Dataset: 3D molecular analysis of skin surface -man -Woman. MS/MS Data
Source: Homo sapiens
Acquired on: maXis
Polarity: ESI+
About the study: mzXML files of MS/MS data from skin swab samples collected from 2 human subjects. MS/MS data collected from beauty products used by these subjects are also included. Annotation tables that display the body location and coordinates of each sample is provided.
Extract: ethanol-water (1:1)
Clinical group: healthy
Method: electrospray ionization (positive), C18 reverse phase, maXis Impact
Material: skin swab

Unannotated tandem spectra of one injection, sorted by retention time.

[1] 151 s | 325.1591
Mass | int
87.9941 | 0.35
93.0452 | 0.60
161.0943 | 0.06
168.9396 | 0.40
169.1984 | 0.43
176.0409 | 0.53
177.1040 | 0.33
188.0119 | 0.11
207.2607 | 0.38
215.0016 | 0.56
231.1996 | 0.35
253.0762 | 0.58
263.0795 | 0.39
266.0446 | 0.46
280.0528 | 0.46
284.0301 | 0.31
285.2795 | 0.47
298.1371 | 0.29
307.1419 | 0.38
321.1305 | 0.14
323.0807 | 0.58
323.1057 | 0.42
323.1453 | 0.35
323.1880 | 0.39
323.2166 | 0.35
323.2594 | 0.34
325.1626 | 1.00

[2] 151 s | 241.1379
Mass | int
99.9769 | 0.36
125.0967 | 0.50
140.9908 | 0.56
151.1220 | 0.63
152.9674 | 0.49
165.0895 | 0.36
167.1775 | 0.49
168.9784 | 0.32
170.9711 | 0.37
189.0420 | 0.39
195.0626 | 0.30
197.1248 | 0.57
198.9649 | 0.52
202.9512 | 0.44
207.0630 | 0.34
212.8911 | 0.26
213.1758 | 0.26
239.1178 | 0.76
241.1401 | 1.00

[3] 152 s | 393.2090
Mass | int
99.1132 | 0.07
193.0831 | 0.07
197.0606 | 0.07
203.0647 | 0.08
203.1186 | 0.09
211.0599 | 0.10
213.1235 | 0.06
218.9827 | 0.05
229.1103 | 0.05
253.0793 | 0.11
261.1110 | 0.10
264.9713 | 0.08
294.0687 | 0.09
304.0942 | 0.09
313.2021 | 0.07
315.3789 | 0.05
323.6676 | 0.09
330.8210 | 0.11
331.9187 | 0.09
334.1523 | 0.08
334.1778 | 0.06
340.8503 | 0.11
351.1450 | 0.07
359.2617 | 0.05
365.2426 | 0.07
371.7524 | 0.10
375.1561 | 0.15
393.2071 | 1.00

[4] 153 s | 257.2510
Mass | int
96.1070 | 0.94
109.0280 | 0.67
109.1470 | 0.62
149.0934 | 0.58
159.0924 | 0.94
188.9928 | 0.47
192.9006 | 0.75
195.1043 | 0.69
199.0997 | 0.82
200.1316 | 0.82
219.0151 | 0.82
220.9781 | 0.67
222.1215 | 0.49
225.1482 | 0.98
236.9910 | 0.20
237.0339 | 0.67
238.1781 | 0.82
239.0974 | 0.49
239.1374 | 0.29
241.1482 | 0.69
245.8311 | 1.00
246.1183 | 0.64
255.1189 | 0.82

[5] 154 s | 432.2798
Mass | int
133.0867 | 0.28
181.0562 | 0.25
192.0447 | 0.23
198.9537 | 0.31
203.0647 | 0.24
219.1388 | 0.21
233.1373 | 0.27
252.1462 | 0.34
284.9163 | 0.26
326.1033 | 0.23
326.2399 | 0.29
327.2256 | 0.26
328.2127 | 0.28
330.9297 | 0.18
343.1064 | 0.22
353.2141 | 0.22
357.1185 | 0.49
396.7240 | 0.35
397.2355 | 0.23
415.1314 | 0.21
415.2513 | 1.00
415.3747 | 0.21
416.2453 | 0.21
417.2539 | 0.24
426.2709 | 0.21
427.3770 | 0.35
429.7006 | 0.16
432.2762 | 0.56

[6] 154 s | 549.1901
Mass | int
185.0384 | 0.33
196.0701 | 0.28
261.9897 | 0.38
277.1065 | 0.37
297.1792 | 0.42
314.0233 | 0.35
315.0716 | 0.31
332.0856 | 0.28
334.3270 | 0.37
362.2024 | 0.31
364.1025 | 0.27
365.1361 | 0.30
365.1818 | 0.26
377.1981 | 0.31
387.1148 | 0.33
418.1700 | 0.33
444.0680 | 0.33
457.0491 | 0.31
488.1479 | 0.35
508.9835 | 0.35
509.9853 | 0.36
514.1059 | 0.28
545.2020 | 0.28
547.1927 | 0.29
547.2300 | 0.37
547.5966 | 0.31
547.6537 | 0.34
549.1865 | 1.00

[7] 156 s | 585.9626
Mass | int
116.9705 | 0.54
129.0720 | 0.57
163.0399 | 0.51
181.0465 | 0.55
181.0640 | 0.56
187.1205 | 0.70
245.1418 | 0.51
251.9628 | 0.66
263.0665 | 0.61
266.1224 | 0.60
313.1631 | 0.68
315.1102 | 0.55
323.1520 | 0.53
343.0988 | 0.63
343.2167 | 0.59
351.1447 | 0.60
367.2266 | 0.54
373.2656 | 0.59
385.2060 | 0.68
441.0030 | 0.69
453.2318 | 0.54
538.6044 | 0.61
580.1119 | 0.64
580.5195 | 0.77
582.8138 | 0.82
583.2415 | 0.55
584.3137 | 0.63
585.9601 | 1.00

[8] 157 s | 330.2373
Mass | int
107.0516 | 1.00
144.0581 | 0.46
145.0627 | 0.48
148.0477 | 0.35
149.0632 | 0.84
155.0368 | 0.35
166.0778 | 0.47
171.1557 | 0.58
173.0628 | 0.38
179.0851 | 0.47
187.1449 | 0.37
196.0476 | 0.38
201.1264 | 0.55
205.2027 | 0.37
208.1065 | 0.46
211.0683 | 0.39
214.0889 | 0.37
233.0884 | 0.35
245.0857 | 0.50
245.9900 | 0.42
268.2596 | 0.39
273.8032 | 0.42
275.1182 | 0.86
279.1573 | 0.37
291.0456 | 0.36
295.2333 | 0.63
321.2050 | 0.40
330.2332 | 0.41

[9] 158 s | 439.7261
Mass | int
129.1059 | 0.08
157.0206 | 0.09
158.0773 | 0.09
170.1367 | 0.08
193.0857 | 0.09
213.1234 | 0.10
220.1090 | 0.06
234.0892 | 0.07
249.7941 | 0.07
282.0745 | 0.08
283.1049 | 0.07
289.0393 | 0.09
352.1748 | 0.08
354.1421 | 0.07
368.1960 | 0.08
368.7155 | 0.07
393.1168 | 0.10
399.9649 | 0.07
405.1959 | 0.07
413.4581 | 0.12
428.4965 | 0.09
430.4597 | 0.08
430.9842 | 0.11
434.9638 | 0.09
435.2336 | 0.17
435.4870 | 0.11
437.2350 | 1.00
439.7319 | 0.21

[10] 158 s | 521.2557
Mass | int
175.0362 | 0.18
189.0529 | 0.21
193.0829 | 0.21
234.0831 | 0.16
238.1165 | 0.18
267.1556 | 0.16
281.1661 | 0.15
282.9208 | 0.15
283.1451 | 0.16
290.0993 | 0.15
296.1061 | 0.19
307.1174 | 0.22
310.1416 | 0.19
314.0301 | 0.23
324.8716 | 0.17
325.1299 | 0.21
352.1674 | 0.18
370.9507 | 0.23
375.1096 | 0.17
427.1381 | 0.16
444.2438 | 0.21
458.2324 | 0.16
501.2497 | 0.24
503.4844 | 0.17
518.2291 | 0.18
518.9497 | 0.21
519.3110 | 0.18
521.2518 | 1.00

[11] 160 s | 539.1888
Mass | int
136.0764 | 0.14
175.0311 | 0.14
175.0704 | 0.14
181.0504 | 0.16
208.1412 | 0.13
225.1004 | 0.14
262.0991 | 0.13
267.1487 | 0.14
289.1003 | 0.13
309.1331 | 0.16
325.0869 | 0.14
339.0632 | 0.21
344.1946 | 0.13
345.1368 | 0.13
360.1636 | 0.18
390.2260 | 0.13
410.2231 | 0.16
454.0798 | 0.14
480.4910 | 0.30
486.0482 | 0.21
492.1131 | 0.13
494.6771 | 0.21
498.5044 | 0.17
511.7574 | 0.14
521.2374 | 0.21
524.2040 | 0.15
529.5533 | 0.21
539.1845 | 1.00

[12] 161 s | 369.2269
Mass | int
138.0943 | 0.33
163.0756 | 0.48
164.9233 | 0.36
191.0228 | 0.42
199.2148 | 0.24
240.8577 | 0.18
277.1031 | 0.31
279.0478 | 0.28
298.0854 | 0.15
307.1035 | 0.13
307.1523 | 0.14
307.2361 | 0.46
311.1449 | 0.34
313.1456 | 0.39
321.0733 | 0.47
324.1188 | 0.62
332.0782 | 0.44
349.1116 | 0.38
355.1841 | 0.30
363.2825 | 0.17
367.1047 | 0.27
367.1384 | 0.26
367.2068 | 0.28
369.2248 | 1.00

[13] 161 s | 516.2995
Mass | int
120.0796 | 0.33
212.0875 | 0.28
229.0138 | 0.27
262.1571 | 0.35
270.9983 | 0.32
271.1162 | 0.38
283.1720 | 0.38
285.9753 | 0.37
303.0539 | 0.29
306.1695 | 0.44
311.1309 | 0.35
338.1221 | 0.32
349.0298 | 0.30
353.2738 | 0.37
357.1447 | 0.28
421.1868 | 0.28
438.1200 | 0.32
439.1120 | 0.34
458.1686 | 0.30
459.2827 | 0.31
484.2947 | 0.28
497.3054 | 0.27
499.2825 | 0.56
499.3268 | 0.32
500.2760 | 0.31
513.5953 | 0.37
514.2410 | 0.49
516.2965 | 1.00

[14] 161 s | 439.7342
Mass | int
137.0579 | 0.32
142.9445 | 0.57
145.0987 | 0.43
211.1437 | 0.47
213.1118 | 0.51
213.8126 | 0.53
216.1001 | 0.43
259.0984 | 0.51
281.0828 | 0.46
287.2961 | 0.53
321.0733 | 0.32
323.1342 | 0.49
333.0981 | 0.46
335.1061 | 0.51
365.1512 | 0.36
374.0582 | 0.63
379.2105 | 0.42
388.1255 | 0.37
393.2077 | 0.51
417.2912 | 0.48
434.0389 | 0.35
436.7630 | 0.69
437.0011 | 0.75
437.1707 | 0.38
437.2368 | 1.00
437.3622 | 0.58
438.2232 | 0.51

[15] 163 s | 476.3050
Mass | int
82.9714 | 0.29
105.0707 | 0.30
133.0890 | 0.30
155.0916 | 0.24
186.1310 | 0.31
189.0175 | 0.27
201.1211 | 0.22
236.1034 | 0.20
247.0090 | 0.20
251.0951 | 0.25
259.0697 | 0.23
288.1098 | 0.25
301.0065 | 0.19
310.1910 | 0.27
325.1445 | 0.25
327.2184 | 0.20
339.2173 | 0.27
345.1740 | 0.22
396.2605 | 0.20
405.1843 | 0.24
415.2549 | 0.21
419.1066 | 0.20
419.2451 | 0.24
456.8791 | 0.23
459.2783 | 1.00
460.2800 | 0.81
465.9719 | 0.30
476.3044 | 0.42

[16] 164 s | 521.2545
Mass | int
143.1445 | 0.20
151.0389 | 0.19
159.9899 | 0.17
181.0428 | 0.16
182.0779 | 0.17
209.0841 | 0.22
213.0335 | 0.12
228.1624 | 0.17
230.1176 | 0.23
231.0695 | 0.14
239.0051 | 0.15
243.1302 | 0.20
282.1249 | 0.17
289.0362 | 0.12
297.1449 | 0.22
319.1045 | 0.13
321.0946 | 0.22
334.1815 | 0.12
361.0558 | 0.14
362.1305 | 0.19
379.0363 | 0.13
411.2237 | 0.16
449.1993 | 0.17
458.9915 | 0.17
461.2882 | 0.15
499.1937 | 0.15
519.7076 | 0.16
521.2578 | 1.00

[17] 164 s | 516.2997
Mass | int
147.0881 | 0.53
172.9834 | 0.43
187.1098 | 0.58
199.1419 | 0.45
213.0422 | 0.51
231.0393 | 0.59
244.1273 | 0.44
261.1367 | 0.46
285.0339 | 0.38
295.0867 | 0.46
297.0283 | 0.52
314.0656 | 0.54
382.2124 | 0.47
383.0728 | 0.39
387.2284 | 0.55
387.2676 | 0.43
428.1632 | 0.35
439.5169 | 0.40
459.2772 | 0.41
474.0705 | 0.40
499.2709 | 0.39
499.3182 | 0.39
499.3582 | 0.46
501.2679 | 1.00
503.2706 | 0.39
513.7811 | 0.51
514.2233 | 0.50
514.3723 | 0.33

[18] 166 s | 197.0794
Mass | int
140.0541 | 0.57
155.0147 | 0.47
162.0531 | 0.57
181.0883 | 0.27
195.1238 | 0.43
197.0818 | 1.00

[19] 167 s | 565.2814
Mass | int
151.0413 | 0.15
158.0699 | 0.15
197.1305 | 0.13
204.9722 | 0.12
219.0682 | 0.13
233.0796 | 0.15
244.0869 | 0.17
252.0389 | 0.15
268.0775 | 0.13
268.1655 | 0.14
272.1266 | 0.15
277.8094 | 0.13
289.1479 | 0.14
297.1140 | 0.14
325.1481 | 0.29
387.1658 | 0.13
490.1949 | 0.21
525.9601 | 0.20
533.5502 | 0.19
533.6559 | 0.19
538.2125 | 0.14
557.2572 | 0.24
561.7434 | 0.16
563.0035 | 0.15
563.1370 | 0.21
563.1938 | 0.39
563.2460 | 0.14
565.2858 | 1.00

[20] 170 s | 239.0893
Mass | int
95.0504 | 0.24
103.0547 | 0.18
109.1049 | 0.25
110.0444 | 0.21
130.9964 | 0.15
136.0764 | 0.22
156.0546 | 0.20
169.0715 | 0.15
169.9810 | 0.20
179.1065 | 0.20
195.0680 | 0.17
205.1201 | 0.26
209.0293 | 0.21
219.1004 | 0.67
220.1415 | 0.17
223.1280 | 0.22
227.9158 | 0.22
237.0797 | 0.16
237.1307 | 0.24
239.0896 | 1.00

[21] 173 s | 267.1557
Mass | int
121.0981 | 0.05
129.0698 | 0.05
139.1112 | 0.06
146.9964 | 0.04
147.1171 | 0.07
151.1122 | 0.05
155.1064 | 0.06
163.0782 | 0.05
169.1078 | 0.04
174.9889 | 0.05
178.8137 | 0.06
187.1097 | 0.05
191.1054 | 0.05
194.0272 | 0.08
199.0660 | 0.06
206.0877 | 0.07
207.1031 | 0.04
210.9963 | 0.04
239.0420 | 0.04
244.0402 | 0.07
249.1085 | 0.10
249.1561 | 0.06
251.1328 | 0.06
264.9260 | 0.05
265.0685 | 0.04
265.1053 | 0.11
265.1428 | 0.15
267.1578 | 1.00

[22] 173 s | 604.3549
Mass | int
101.0643 | 0.30
110.0695 | 0.30
149.0885 | 0.31
153.0535 | 0.27
157.0631 | 0.28
177.1066 | 0.34
209.1646 | 0.37
289.1816 | 0.32
324.1512 | 0.32
336.7878 | 0.34
356.3780 | 0.32
381.3412 | 0.37
420.1379 | 0.30
426.3449 | 0.32
437.2292 | 0.34
485.0874 | 0.27
512.0367 | 0.31
535.9570 | 0.35
547.2858 | 0.46
550.7505 | 0.28
550.9748 | 0.32
585.3730 | 0.37
586.0233 | 0.30
587.3323 | 0.79
588.3268 | 0.46
589.3773 | 0.29
602.6207 | 0.27
604.3519 | 1.00

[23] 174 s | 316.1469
Mass | int
99.0419 | 0.33
134.0873 | 0.14
149.0618 | 0.36
175.0731 | 0.19
176.1571 | 0.16
183.0351 | 0.23
203.1072 | 0.18
205.1602 | 0.27
212.9347 | 0.23
223.2054 | 0.38
224.0268 | 0.16
224.9571 | 0.19
229.0380 | 0.32
235.0831 | 0.30
238.0921 | 0.27
239.1682 | 0.26
247.0903 | 0.30
247.1247 | 0.38
261.1849 | 0.30
269.1635 | 0.24
281.1730 | 0.26
283.1520 | 0.35
296.1885 | 0.32
297.1174 | 0.22
297.1435 | 0.28
299.2618 | 0.25
314.2384 | 0.23
316.1507 | 1.00

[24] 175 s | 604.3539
Mass | int
102.0571 | 0.33
122.0724 | 0.32
125.0611 | 0.38
170.2225 | 0.39
185.1087 | 0.30
226.9824 | 0.40
263.1344 | 0.30
267.1559 | 0.32
295.1135 | 0.37
299.1516 | 0.29
307.1384 | 0.33
309.0842 | 0.30
321.1268 | 0.36
338.9350 | 0.30
383.1270 | 0.29
389.1810 | 0.31
461.1640 | 0.30
521.2783 | 0.48
522.6741 | 0.32
541.6527 | 0.32
547.3648 | 0.35
556.1440 | 0.30
567.4839 | 0.47
570.9216 | 0.28
585.2862 | 0.29
587.3338 | 1.00
601.8488 | 0.30
604.3545 | 0.51

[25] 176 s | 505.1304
Mass | int
127.0742 | 0.07
136.0740 | 0.06
152.1389 | 0.06
157.1353 | 0.05
171.1245 | 0.09
179.0691 | 0.07
181.0439 | 0.10
181.0747 | 0.05
209.1414 | 0.07
215.1532 | 0.06
225.1002 | 0.06
283.0747 | 0.06
294.0036 | 0.05
311.1307 | 0.05
311.1903 | 0.06
323.1447 | 0.05
341.1808 | 0.05
351.1782 | 0.05
353.1277 | 0.06
359.8878 | 0.05
371.2151 | 0.05
376.9117 | 0.05
415.1188 | 0.05
452.3170 | 0.06
471.1624 | 0.05
497.8128 | 0.05
502.6139 | 0.06
505.1284 | 1.00

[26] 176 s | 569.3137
Mass | int
102.0610 | 0.05
110.0736 | 0.07
164.0324 | 0.06
169.0792 | 0.05
181.0452 | 0.05
228.1651 | 0.05
234.1105 | 0.05
249.1103 | 0.08
255.0186 | 0.08
279.0976 | 0.07
314.1640 | 0.05
315.1595 | 0.05
325.1944 | 0.05
328.1295 | 0.05
339.1729 | 0.05
361.1628 | 0.06
411.1949 | 0.05
416.1737 | 0.05
465.2756 | 0.06
475.0323 | 0.05
500.1050 | 0.07
525.7906 | 0.06
527.0920 | 0.05
533.0807 | 0.05
545.2340 | 0.07
560.2578 | 0.05
567.1207 | 0.07
569.3157 | 1.00

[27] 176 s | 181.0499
Mass | int
97.9712 | 0.14
108.9490 | 0.12
113.0563 | 0.12
125.0632 | 0.14
127.8787 | 0.14
137.0205 | 0.11
138.0334 | 0.11
141.9610 | 0.13
143.0324 | 0.10
149.0228 | 0.08
149.9961 | 0.11
161.0992 | 0.13
163.0882 | 0.11
163.1136 | 0.12
181.0495 | 1.00

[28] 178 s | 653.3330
Mass | int
80.8765 | 0.08
181.0506 | 0.11
205.1115 | 0.10
207.0571 | 0.08
223.0833 | 0.11
227.1082 | 0.07
267.1557 | 0.10
326.1604 | 0.08
353.1127 | 0.08
353.1931 | 0.07
355.2190 | 0.10
356.4377 | 0.11
374.0732 | 0.09
407.8762 | 0.08
468.0657 | 0.12
480.2516 | 0.12
499.1396 | 0.15
516.0655 | 0.08
526.2789 | 0.16
557.6416 | 0.11
626.1541 | 0.07
633.3959 | 0.08
644.4730 | 0.10
645.7317 | 0.09
650.1440 | 0.09
650.3845 | 0.08
650.9004 | 0.10
653.3320 | 1.00

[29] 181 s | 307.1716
Mass | int
98.9785 | 0.69
114.9497 | 0.92
142.0251 | 0.85
143.0278 | 0.41
155.0147 | 0.67
155.1138 | 0.69
173.8298 | 1.00
201.0138 | 0.54
213.1235 | 0.39
218.0266 | 0.52
239.9937 | 0.26
247.0934 | 0.43
249.9767 | 0.36
252.2157 | 0.64
261.0498 | 0.52
271.1458 | 0.48
282.1081 | 0.62
284.0938 | 0.82
288.9955 | 0.67
289.1423 | 0.75
289.1714 | 0.92
290.3029 | 0.33
297.1859 | 0.75
302.1573 | 0.54
305.0980 | 0.46
305.1351 | 0.46
305.1814 | 0.69
305.2475 | 0.57

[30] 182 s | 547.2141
Mass | int
111.9293 | 0.18
147.0712 | 0.15
151.0535 | 0.14
167.0181 | 0.12
189.0913 | 0.14
201.9489 | 0.15
263.1409 | 0.17
307.1420 | 0.11
318.1808 | 0.12
347.1734 | 0.15
360.0618 | 0.14
363.1348 | 0.11
367.2384 | 0.12
369.1898 | 0.13
396.2089 | 0.15
398.9669 | 0.15
405.1361 | 0.13
439.8381 | 0.13
465.0873 | 0.15
485.1669 | 0.11
489.2170 | 0.17
506.1230 | 0.16
526.9916 | 0.15
535.6530 | 0.15
540.8242 | 0.16
544.2963 | 0.11
545.1753 | 0.25
547.2146 | 1.00

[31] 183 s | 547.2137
Mass | int
107.0403 | 0.08
133.0845 | 0.07
188.0721 | 0.10
208.1041 | 0.07
241.0975 | 0.09
253.0480 | 0.08
261.1273 | 0.08
283.1255 | 0.09
315.1779 | 0.07
328.1590 | 0.08
345.1964 | 0.11
374.6979 | 0.09
375.0910 | 0.07
390.1990 | 0.07
403.3359 | 0.09
421.2078 | 0.07
447.0594 | 0.07
455.1752 | 0.07
485.3954 | 0.07
494.0539 | 0.08
513.6642 | 0.12
518.4747 | 0.07
527.2850 | 0.07
537.3221 | 0.07
544.1900 | 0.07
544.2318 | 0.07
544.7194 | 0.07
547.2145 | 1.00

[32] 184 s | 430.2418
Mass | int
102.0914 | 0.41
128.1063 | 0.26
159.0650 | 0.38
175.0839 | 0.24
175.9196 | 0.20
189.1189 | 0.25
208.9893 | 0.22
216.1258 | 0.37
234.0866 | 0.33
245.0706 | 0.24
261.0469 | 0.24
263.1024 | 0.61
298.2027 | 0.22
315.0401 | 0.23
351.1081 | 0.33
372.1904 | 0.25
375.2143 | 0.27
382.2555 | 0.22
385.2418 | 0.21
407.2303 | 0.29
411.1554 | 0.22
412.1406 | 0.34
413.3698 | 0.24
422.2091 | 0.39
424.2399 | 0.26
427.2540 | 0.37
428.2747 | 0.24
430.2433 | 1.00

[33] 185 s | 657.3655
Mass | int
151.0413 | 0.09
167.0747 | 0.07
179.0400 | 0.08
252.0926 | 0.07
279.1145 | 0.09
282.1788 | 0.07
285.1233 | 0.08
314.1327 | 0.07
325.1015 | 0.07
327.1032 | 0.09
360.1034 | 0.08
410.1105 | 0.11
428.2003 | 0.07
480.1738 | 0.08
487.1109 | 0.07
535.1143 | 0.09
573.5737 | 0.09
573.6071 | 0.07
610.2860 | 0.07
620.3172 | 0.08
629.2365 | 0.08
633.2666 | 0.08
636.3969 | 0.08
645.9855 | 0.07
653.6664 | 0.10
654.3450 | 0.13
654.4706 | 0.08
657.3640 | 1.00

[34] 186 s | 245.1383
Mass | int
103.0951 | 0.21
106.1054 | 0.08
108.9407 | 0.15
125.1011 | 0.14
143.1063 | 0.18
151.0779 | 0.14
153.0904 | 0.12
160.0577 | 0.18
163.0425 | 0.14
163.1137 | 0.08
171.0988 | 0.55
172.1010 | 0.13
172.1441 | 0.11
183.1024 | 0.12
192.1191 | 0.09
193.0802 | 0.09
193.1245 | 0.12
211.1350 | 0.15
214.0868 | 0.14
214.2144 | 0.09
218.2088 | 0.14
225.1123 | 0.15
226.9614 | 0.15
227.1251 | 0.39
228.1383 | 0.15
241.8533 | 0.12
245.1386 | 1.00

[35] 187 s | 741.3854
Mass | int
139.0783 | 0.14
178.0560 | 0.13
234.1472 | 0.18
238.0829 | 0.11
239.1496 | 0.12
246.0558 | 0.17
255.0238 | 0.15
265.1045 | 0.13
321.1269 | 0.13
342.1080 | 0.14
353.1953 | 0.12
395.2171 | 0.14
397.9100 | 0.13
442.3040 | 0.13
444.0972 | 0.13
515.8264 | 0.14
562.1535 | 0.15
562.4933 | 0.12
586.0182 | 0.16
590.3429 | 0.14
603.1929 | 0.16
619.1526 | 0.14
657.3143 | 0.15
660.6248 | 0.12
674.5753 | 0.14
681.1507 | 0.12
739.4159 | 0.14
741.3906 | 1.00

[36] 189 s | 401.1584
Mass | int
133.0843 | 0.86
202.0651 | 0.51
219.0238 | 0.49
244.0867 | 0.49
247.0995 | 0.51
251.1815 | 0.58
264.0911 | 0.51
265.0910 | 0.51
265.1169 | 0.53
289.1002 | 0.54
291.1035 | 0.53
293.0830 | 0.51
310.0904 | 0.65
323.1341 | 0.85
331.1068 | 0.49
335.0877 | 0.50
340.1303 | 0.49
351.1212 | 0.67
355.1352 | 0.50
356.1148 | 0.51
370.1500 | 0.57
371.1078 | 0.54
371.1922 | 0.51
372.1514 | 0.63
377.2171 | 0.58
383.2243 | 0.61
391.2309 | 0.57
394.2145 | 1.00

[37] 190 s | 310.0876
Mass | int
151.1121 | 0.51
166.0753 | 0.59
174.1001 | 0.76
178.0798 | 0.63
185.0464 | 0.64
209.1012 | 0.79
209.1472 | 0.59
219.0238 | 0.53
219.0739 | 0.63
227.0603 | 0.56
241.1047 | 0.72
245.0982 | 0.50
249.0931 | 0.73
251.1226 | 0.50
253.1932 | 0.62
257.0905 | 0.65
265.0878 | 0.63
268.0576 | 0.54
270.0751 | 0.65
275.1122 | 0.50
285.2756 | 0.71
288.0319 | 0.51
291.1051 | 1.00
293.1273 | 0.63
300.1023 | 0.54
308.1052 | 0.64
308.1448 | 0.62
310.0892 | 0.69

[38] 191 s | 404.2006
Mass | int
111.0466 | 0.13
114.9390 | 0.14
119.8834 | 0.13
163.0450 | 0.15
163.0755 | 0.15
192.0362 | 0.15
230.1176 | 0.17
259.0951 | 0.16
267.1623 | 0.17
269.1307 | 0.14
272.1506 | 0.41
292.9604 | 0.14
309.0316 | 0.15
337.0469 | 0.15
343.1061 | 0.13
356.1107 | 0.18
365.1168 | 0.15
372.0477 | 0.15
388.2234 | 0.14
393.2129 | 0.55
393.7156 | 0.21
394.2105 | 0.30
396.6801 | 0.15
396.7158 | 0.17
401.1178 | 0.14
402.1589 | 0.21
402.2316 | 0.32
404.1968 | 1.00

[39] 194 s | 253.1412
Mass | int
123.0837 | 0.93
132.0441 | 0.53
151.0021 | 0.67
164.1090 | 0.76
171.1038 | 0.95
187.1124 | 0.75
193.0775 | 0.71
195.0931 | 0.35
208.0751 | 1.00
209.1157 | 0.60
211.0888 | 0.80
212.8998 | 0.56
235.1288 | 1.00
251.1277 | 0.75
251.1612 | 0.84

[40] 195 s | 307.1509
Mass | int
105.0646 | 0.12
139.0056 | 0.14
149.0958 | 0.07
155.0048 | 0.11
191.0284 | 0.10
208.0095 | 0.13
209.0985 | 0.10
213.1294 | 0.12
219.0093 | 0.10
234.1534 | 0.11
240.0462 | 0.10
242.1413 | 0.12
245.1109 | 0.10
248.0078 | 0.15
256.2267 | 0.11
258.8584 | 0.14
265.0491 | 0.09
268.0862 | 0.14
280.0429 | 0.15
289.1581 | 0.10
290.1538 | 0.04
291.1615 | 0.11
305.1309 | 0.13
305.2998 | 0.03
307.1507 | 1.00

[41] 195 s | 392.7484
Mass | int
120.0797 | 0.42
133.0913 | 0.47
149.0216 | 0.44
177.1176 | 0.44
179.1785 | 0.48
188.1058 | 0.50
199.1278 | 0.50
208.9863 | 0.43
210.1196 | 0.54
216.2378 | 0.47
221.1349 | 0.50
227.1805 | 0.56
231.0272 | 0.50
243.1447 | 0.53
245.0424 | 0.46
252.1021 | 0.42
254.1316 | 0.47
262.1299 | 0.46
274.0934 | 0.45
276.1533 | 0.45
339.1770 | 0.48
343.0880 | 0.44
350.0850 | 0.47
357.0622 | 0.52
372.9315 | 0.45
384.2259 | 1.00
384.7290 | 0.99
391.1546 | 0.46

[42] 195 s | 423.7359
Mass | int
99.0478 | 0.50
145.0173 | 0.39
199.1250 | 0.40
200.0360 | 0.40
209.0726 | 0.41
237.1105 | 0.47
241.0648 | 0.36
264.1233 | 0.39
273.0335 | 0.39
287.1479 | 0.37
292.8857 | 0.37
325.2055 | 0.40
333.0910 | 0.44
343.6560 | 0.44
351.2048 | 0.44
385.2493 | 0.39
389.2047 | 0.35
391.2451 | 0.36
393.2456 | 0.42
393.7448 | 0.39
395.2179 | 1.00
401.1124 | 0.38
404.2314 | 0.44
404.7446 | 0.44
412.7385 | 0.37
421.1940 | 0.69
421.9512 | 0.44
422.2292 | 0.34

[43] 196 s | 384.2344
Mass | int
113.9596 | 0.35
124.0859 | 0.38
133.0875 | 0.30
147.0422 | 0.33
151.0950 | 0.28
155.1053 | 0.33
167.0746 | 0.34
168.1077 | 0.30
172.0814 | 0.27
177.1122 | 0.63
178.1091 | 0.31
187.1505 | 0.26
198.1264 | 0.29
199.1254 | 0.51
201.0137 | 0.26
207.0974 | 0.32
211.0454 | 0.28
221.1361 | 0.28
225.1213 | 0.32
243.1657 | 0.38
298.1783 | 0.33
309.1803 | 0.31
328.0973 | 0.30
340.2002 | 0.29
347.1904 | 0.27
377.7509 | 0.28
382.2231 | 0.77
384.2401 | 1.00

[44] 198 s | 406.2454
Mass | int
89.0651 | 0.32
114.0659 | 0.34
124.0834 | 0.71
177.1145 | 0.89
193.0829 | 0.30
194.1103 | 0.35
199.1263 | 1.00
219.1210 | 0.31
221.1320 | 0.33
223.0359 | 0.31
243.1457 | 0.62
250.1150 | 0.28
281.0894 | 0.31
287.1713 | 0.39
346.1320 | 0.31
348.1640 | 0.40
357.1371 | 0.35
364.6721 | 0.32
369.0749 | 0.30
387.1498 | 0.31
387.2359 | 0.31
389.1338 | 0.32
392.7184 | 0.39
395.2109 | 0.33
395.2236 | 0.33
395.2354 | 0.39
404.2281 | 0.33
406.2460 | 0.71

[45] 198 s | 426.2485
Mass | int
166.0959 | 0.24
173.0801 | 0.20
177.1113 | 0.20
207.0916 | 0.21
219.0827 | 0.19
225.0970 | 0.22
226.8115 | 0.23
241.1388 | 0.25
276.1577 | 0.26
293.1955 | 0.21
321.1731 | 0.23
372.1053 | 0.21
374.2275 | 0.19
381.1778 | 0.19
382.0759 | 0.21
386.0346 | 0.23
388.0392 | 0.19
394.1079 | 0.20
403.7231 | 0.19
415.2568 | 0.26
415.7274 | 0.24
417.2392 | 1.00
417.7346 | 0.35
418.2366 | 0.19
423.1962 | 0.28
423.2641 | 0.22
424.1846 | 0.23
424.2326 | 0.25

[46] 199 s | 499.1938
Mass | int
123.0440 | 0.07
142.0702 | 0.06
144.0411 | 0.07
151.0445 | 0.06
151.0779 | 0.08
196.0588 | 0.06
203.9930 | 0.05
221.0756 | 0.05
227.0903 | 0.05
232.9640 | 0.06
257.0108 | 0.06
281.1628 | 0.06
295.0762 | 0.06
300.1678 | 0.06
301.1341 | 0.05
341.0597 | 0.05
355.0678 | 0.06
403.4153 | 0.06
440.1635 | 0.06
441.3083 | 0.06
444.1306 | 0.05
474.1308 | 0.06
484.2334 | 0.06
496.2807 | 0.06
497.1747 | 0.05
497.2572 | 0.06
497.3105 | 0.07
499.1942 | 1.00

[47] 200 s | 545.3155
Mass | int
120.0905 | 0.27
125.0613 | 0.28
181.0470 | 1.00
185.0788 | 0.69
186.0847 | 0.34
198.0451 | 0.27
207.8914 | 0.37
276.0572 | 0.26
284.1306 | 0.28
287.1207 | 0.26
299.1860 | 0.26
301.1790 | 0.28
315.1279 | 0.34
335.1279 | 0.31
343.1030 | 0.70
364.0567 | 0.27
385.1670 | 0.26
413.7375 | 0.28
426.2296 | 0.28
430.7530 | 0.31
482.1860 | 0.34
483.1741 | 0.28
507.9062 | 0.26
524.3042 | 0.26
534.3085 | 0.30
542.2914 | 0.29
542.5748 | 0.28
542.8060 | 0.29

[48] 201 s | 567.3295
Mass | int
123.8422 | 0.16
164.0402 | 0.15
181.0470 | 0.31
183.0701 | 0.15
195.1182 | 0.16
207.1340 | 0.19
211.0715 | 0.17
243.0246 | 0.16
256.1056 | 0.20
288.1608 | 0.16
316.1853 | 0.20
325.0882 | 0.17
325.1337 | 0.16
343.0972 | 0.20
348.9965 | 0.16
349.1564 | 0.15
379.0866 | 0.16
382.2317 | 0.18
423.9238 | 0.17
447.2441 | 0.18
448.2506 | 0.19
475.0718 | 0.18
524.8104 | 0.15
536.7820 | 0.17
545.3321 | 0.17
556.7943 | 0.18
565.1824 | 0.19
567.3235 | 1.00

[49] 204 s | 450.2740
Mass | int
120.0752 | 0.18
133.0845 | 0.38
177.1144 | 0.28
182.0616 | 0.22
199.1247 | 0.21
221.1346 | 1.00
222.1421 | 0.21
222.8159 | 0.22
234.1531 | 0.23
243.1553 | 0.29
265.1622 | 0.19
267.1298 | 0.18
283.1853 | 0.19
294.1572 | 0.19
309.1855 | 0.18
327.1065 | 0.19
327.1974 | 0.20
358.2021 | 0.19
377.1900 | 0.23
384.7374 | 0.21
387.1653 | 0.19
398.0964 | 0.18
407.0929 | 0.19
407.1291 | 0.24
428.2698 | 0.20
433.2264 | 0.24
448.2123 | 0.21
448.2911 | 0.18

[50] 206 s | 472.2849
Mass | int
117.0696 | 0.26
159.0999 | 0.22
167.0668 | 0.20
177.1110 | 0.49
199.1222 | 0.33
221.1367 | 0.49
243.1575 | 0.79
250.1528 | 0.23
253.0571 | 0.28
265.1659 | 0.29
287.1761 | 0.26
298.1644 | 0.23
340.2075 | 0.21
371.1347 | 0.24
401.8817 | 0.25
428.2554 | 0.25
433.7191 | 0.22
433.9186 | 0.21
454.1433 | 0.28
461.2665 | 0.23
461.7650 | 0.30
466.9164 | 0.33
469.2293 | 0.27
469.7770 | 0.22
470.2769 | 0.28
470.4070 | 0.23
470.7826 | 0.25
472.2831 | 1.00

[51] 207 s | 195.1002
Mass | int
116.9921 | 0.41
124.0460 | 0.55
124.1302 | 0.06
134.9643 | 0.22
137.0555 | 0.41
149.1225 | 0.46
150.9654 | 0.33
153.0067 | 0.33
154.9774 | 0.34
162.8266 | 0.11
168.9758 | 0.18
174.9704 | 0.40
174.9967 | 0.42
195.1002 | 1.00
